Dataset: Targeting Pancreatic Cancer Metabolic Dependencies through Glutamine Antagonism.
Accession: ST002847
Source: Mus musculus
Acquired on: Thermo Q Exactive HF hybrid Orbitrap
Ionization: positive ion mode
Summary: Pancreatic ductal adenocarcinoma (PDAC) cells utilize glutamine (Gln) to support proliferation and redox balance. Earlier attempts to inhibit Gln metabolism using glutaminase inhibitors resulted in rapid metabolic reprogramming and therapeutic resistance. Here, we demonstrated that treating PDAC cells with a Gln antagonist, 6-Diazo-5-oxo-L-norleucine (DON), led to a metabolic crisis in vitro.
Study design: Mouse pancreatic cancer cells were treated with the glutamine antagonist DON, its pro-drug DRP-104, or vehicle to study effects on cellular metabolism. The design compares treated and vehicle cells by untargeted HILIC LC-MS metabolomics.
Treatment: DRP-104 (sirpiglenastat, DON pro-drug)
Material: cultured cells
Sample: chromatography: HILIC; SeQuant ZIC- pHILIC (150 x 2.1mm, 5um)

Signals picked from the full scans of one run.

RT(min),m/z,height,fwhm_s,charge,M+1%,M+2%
10.86,258.1730,1.6e5,14,-,-,-
10.86,121.8657,1.5e5,12,-,-,-
10.86,445.1618,1.3e5,15,-,-,-
10.86,239.1384,1.2e5,55,-,-,-
10.86,121.8210,1.1e5,20,-,-,-
10.86,77.9851,1.1e5,15,-,-,-
10.86,121.8625,1.0e5,22,-,-,-
10.86,77.9645,9.2e4,16,-,-,-
10.86,87.2130,7.7e4,20,-,-,-
10.89,71.0735,2.3e5,11,-,-,-
10.89,166.0622,2.0e5,12,-,-,-
10.89,77.9860,1.7e5,14,-,-,-
10.89,258.4040,1.7e5,6,-,-,-
10.89,121.8552,1.6e5,12,-,-,-
10.89,748.6125,1.5e5,33,-,-,-
10.89,121.8771,1.4e5,14,-,-,-
10.89,77.9982,1.4e5,19,-,-,-
10.89,77.9467,1.3e5,15,-,-,-
10.89,113.1074,1.1e5,19,-,-,-
10.89,414.0634,9.1e4,9,-,-,-
10.89,422.0482,6.7e4,9,-,-,-
10.91,121.8006,2.5e5,11,-,-,-
10.91,523.1961,2.2e5,6,-,-,-
10.91,487.5645,1.6e5,14,-,-,-
10.91,262.6042,1.6e5,14,-,-,-
10.91,77.9973,1.4e5,16,-,-,-
10.91,71.0728,1.2e5,14,-,-,-
10.91,421.1302,1.0e5,9,-,-,-
10.91,121.7795,9.9e4,13,-,-,-
10.91,216.6135,9.6e4,11,-,-,-
10.91,86.0959,8.5e4,19,-,-,-
10.91,124.0869,7.0e4,11,-,-,-
10.94,121.8902,2.5e5,12,-,-,-
10.94,405.2079,1.7e5,14,-,-,-
10.94,212.1492,9.9e4,16,-,-,-
10.94,385.1528,9.5e4,10,-,-,-
10.94,770.6031,8.6e4,23,-,-,-
10.94,595.1516,7.3e4,6,-,-,-
10.97,78.0026,2.5e5,15,-,-,-
10.97,77.9574,2.4e5,6,-,-,-
10.97,258.0380,2.2e5,8,-,-,-
10.97,132.0959,2.0e5,8,-,-,-
10.97,121.8507,1.5e5,20,-,-,-
10.97,77.9835,1.3e5,22,-,-,-
10.97,121.8160,1.3e5,15,-,-,-
10.97,77.9966,1.3e5,16,-,-,-
10.97,115.0501,1.3e5,11,-,-,-
10.97,120.0417,1.1e5,16,-,-,-
10.97,121.8601,1.1e5,11,-,-,-
10.97,77.9720,1.1e5,23,-,-,-
10.97,93.7191,1.0e5,20,-,-,-
10.97,703.5709,7.7e4,17,-,-,-
10.97,121.7577,6.4e4,9,-,-,-
10.97,93.7860,5.5e4,16,-,-,-
10.97,104.6353,5.4e4,20,-,-,-
10.99,77.9587,2.4e5,15,-,-,-
10.99,121.8567,2.0e5,12,-,-,-
10.99,72.0560,1.7e5,6,-,-,-
10.99,77.9992,1.3e5,12,-,-,-
10.99,77.9870,1.2e5,16,-,-,-
10.99,121.8789,1.2e5,17,-,-,-
10.99,93.7173,1.1e5,12,-,-,-
10.99,487.2132,1.1e5,11,-,-,-
10.99,121.8272,1.0e5,11,-,-,-
10.99,121.7794,9.4e4,19,-,-,-
10.99,216.6172,9.0e4,7,-,-,-
10.99,213.0930,8.7e4,12,-,-,-
10.99,77.9364,8.3e4,15,-,-,-
10.99,87.0557,7.7e4,14,-,-,-
10.99,231.1329,7.3e4,20,-,-,-
10.99,98.0604,5.9e4,11,-,-,-
11.01,78.0050,2.5e5,5,-,-,-
11.01,77.9594,2.4e5,7,-,-,-
11.01,121.8021,2.2e5,12,-,-,-
11.01,121.8581,1.5e5,16,-,-,-
11.01,121.8491,1.0e5,6,-,-,-
11.01,131.8267,1.0e5,8,-,-,-
11.01,77.9479,9.0e4,11,-,-,-
11.01,88.0604,6.9e4,20,-,-,-
11.01,726.8360,5.6e4,6,-,-,-
11.01,91.0295,5.1e4,251,-,-,-
11.04,121.8903,2.2e5,19,-,-,-
11.04,77.9945,1.9e5,8,-,-,-
11.04,132.0945,1.9e5,15,-,-,-
11.04,157.0737,1.5e5,17,-,-,-
11.04,117.0822,1.3e5,17,-,-,-
11.04,77.9661,9.7e4,23,-,-,-
11.04,367.1636,9.2e4,11,-,-,-
11.04,121.8532,7.7e4,21,-,-,-
11.04,82.0529,7.6e4,13,-,-,-
11.04,87.2138,6.7e4,11,-,-,-
11.04,78.0276,6.1e4,13,-,-,-
11.04,96.0641,3.9e4,47,-,-,-
11.06,132.0607,2.6e5,8,-,-,-
11.06,87.0793,2.0e5,12,-,-,-
11.06,100.0558,1.6e5,17,-,-,-
11.06,167.0919,1.3e5,8,-,-,-
11.06,376.1742,1.2e5,16,-,-,-
11.06,212.0402,1.1e5,9,-,-,-
11.06,120.0423,9.4e4,9,-,-,-
